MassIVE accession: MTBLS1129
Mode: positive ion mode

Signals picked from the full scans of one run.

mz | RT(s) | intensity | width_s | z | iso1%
240.150 | 201 | 1.4e4 | 3 | - | -
895.621 | 201 | 6.5e3 | 3 | - | -
746.521 | 201 | 6.1e3 | 3 | 3 | 78
895.822 | 201 | 5.5e3 | 3 | - | -
895.423 | 201 | 5.0e3 | 3 | 1 | 36
746.357 | 201 | 5.0e3 | 3 | 3 | 112
779.427 | 201 | 4.0e3 | 3 | - | -
896.022 | 201 | 3.8e3 | 3 | - | -
944.405 | 201 | 3.3e3 | 3 | - | -
679.603 | 201 | 3.3e3 | 3 | 2 | 119
536.282 | 201 | 1.1e4 | 2 | 2 | 60
758.575 | 201 | 4.1e3 | 3 | - | -
527.953 | 201 | 3.7e3 | 3 | - | -
738.137 | 201 | 3.6e3 | 2 | - | -
870.011 | 202 | 5.2e3 | 2 | - | -
870.210 | 202 | 5.1e3 | 3 | - | -
703.268 | 202 | 4.8e3 | 3 | 3 | 116
870.415 | 202 | 4.6e3 | 3 | - | -
725.520 | 202 | 3.1e3 | 2 | - | -
725.178 | 202 | 5.6e3 | 3 | - | -
869.813 | 202 | 4.6e3 | 3 | - | -
690.620 | 202 | 3.9e3 | 2 | 3 | 110
527.705 | 202 | 3.1e3 | 2 | 2 | 83
594.548 | 202 | 4.9e3 | 3 | 2 | 40
594.295 | 202 | 4.2e3 | 3 | 2 | 77
725.015 | 202 | 4.1e3 | 3 | 3 | 100
257.135 | 202 | 3.0e3 | 3 | - | -
655.956 | 204 | 3.9e3 | 2 | - | -
177.955 | 204 | 3.4e3 | 7 | - | -
656.151 | 204 | 3.3e3 | 3 | - | -
830.354 | 204 | 7.8e3 | 3 | - | -
922.617 | 204 | 3.7e3 | 4 | - | -
922.507 | 204 | 3.5e3 | 4 | - | -
819.688 | 204 | 3.4e3 | 3 | 2 | 65
922.394 | 204 | 3.0e3 | 3 | 3 | 118
881.115 | 204 | 8.3e3 | 2 | - | -
712.082 | 204 | 5.4e3 | 4 | - | -
881.556 | 205 | 3.7e3 | 2 | - | -
834.956 | 205 | 3.0e3 | 3 | - | -
932.944 | 205 | 1.7e4 | 4 | - | -
933.301 | 205 | 7.4e3 | 3 | - | -
881.444 | 205 | 6.3e3 | 5 | - | -
388.193 | 206 | 1.5e4 | 2 | 2 | 45
203.063 | 206 | 7.9e3 | 3 | - | -
842.800 | 206 | 8.0e3 | 2 | - | -
842.598 | 206 | 7.4e3 | 3 | - | -
842.398 | 207 | 6.9e3 | 3 | 1 | 31
842.999 | 207 | 4.7e3 | 3 | - | -
199.188 | 207 | 4.0e3 | 28 | - | -
842.200 | 207 | 3.3e3 | 3 | - | -
873.944 | 207 | 3.1e3 | 3 | 2 | 115
843.206 | 207 | 3.0e3 | 2 | - | -
846.010 | 207 | 4.2e3 | 2 | - | -
845.810 | 207 | 3.3e3 | 2 | - | -
256.954 | 207 | 3.1e3 | 19 | - | -
638.344 | 207 | 3.0e3 | 3 | - | -
615.902 | 208 | 4.0e3 | 3 | - | -
615.701 | 208 | 3.9e3 | 3 | - | -
846.214 | 208 | 3.3e3 | 2 | - | -
573.277 | 208 | 4.6e3 | 3 | 2 | 49
724.000 | 208 | 3.5e3 | 2 | - | -
835.003 | 209 | 7.0e3 | 4 | - | -
282.907 | 209 | 4.1e3 | 16 | - | -
834.611 | 209 | 4.0e3 | 3 | - | -
592.253 | 209 | 3.4e3 | 2 | 2 | 53
229.139 | 209 | 3.2e3 | 5 | - | -
834.415 | 209 | 4.7e3 | 2 | - | -
723.799 | 209 | 4.6e3 | 2 | - | -
775.575 | 209 | 4.6e3 | 4 | - | -
701.823 | 209 | 2.9e3 | 2 | 2 | 69
304.248 | 209 | 1.0e4 | 3 | 1 | 17
835.223 | 209 | 3.7e3 | 3 | - | -
775.711 | 209 | 3.0e3 | 2 | - | -
389.278 | 210 | 9.6e3 | 3 | 1 | 21
284.057 | 210 | 5.1e3 | 3 | - | -
165.046 | 210 | 4.5e3 | 63 | - | -
331.209 | 210 | 7.7e3 | 4 | 1 | 19
98.984 | 211 | 5.1e3 | 3 | - | -
183.077 | 211 | 3.2e3 | 3 | - | -
256.951 | 211 | 3.0e3 | 3 | - | -
280.096 | 211 | 5.5e3 | 1 | - | -
216.950 | 211 | 4.0e3 | 79 | - | -
239.966 | 211 | 9.9e3 | 49 | - | -
185.022 | 211 | 6.5e3 | 43 | - | -
257.979 | 212 | 6.8e3 | 5 | - | -
177.952 | 212 | 3.4e3 | 58 | - | -
257.975 | 212 | 6.5e3 | 15 | - | -
763.934 | 212 | 3.6e3 | 3 | - | -
882.892 | 213 | 1.3e4 | 2 | 2 | 85
171.149 | 213 | 1.0e4 | 3 | - | -
601.581 | 213 | 6.1e3 | 3 | 3 | 100
901.861 | 213 | 5.3e3 | 2 | 2 | 63
620.257 | 213 | 3.9e3 | 2 | 2 | 63
893.879 | 213 | 3.2e3 | 2 | 2 | 85
679.361 | 213 | 4.3e3 | 3 | - | -
274.965 | 213 | 3.2e3 | 18 | - | -
679.854 | 213 | 3.2e3 | 3 | 2 | 49
724.697 | 213 | 3.1e3 | 2 | 3 | 120
678.569 | 214 | 1.1e4 | 3 | - | -
848.213 | 214 | 9.4e3 | 3 | - | -
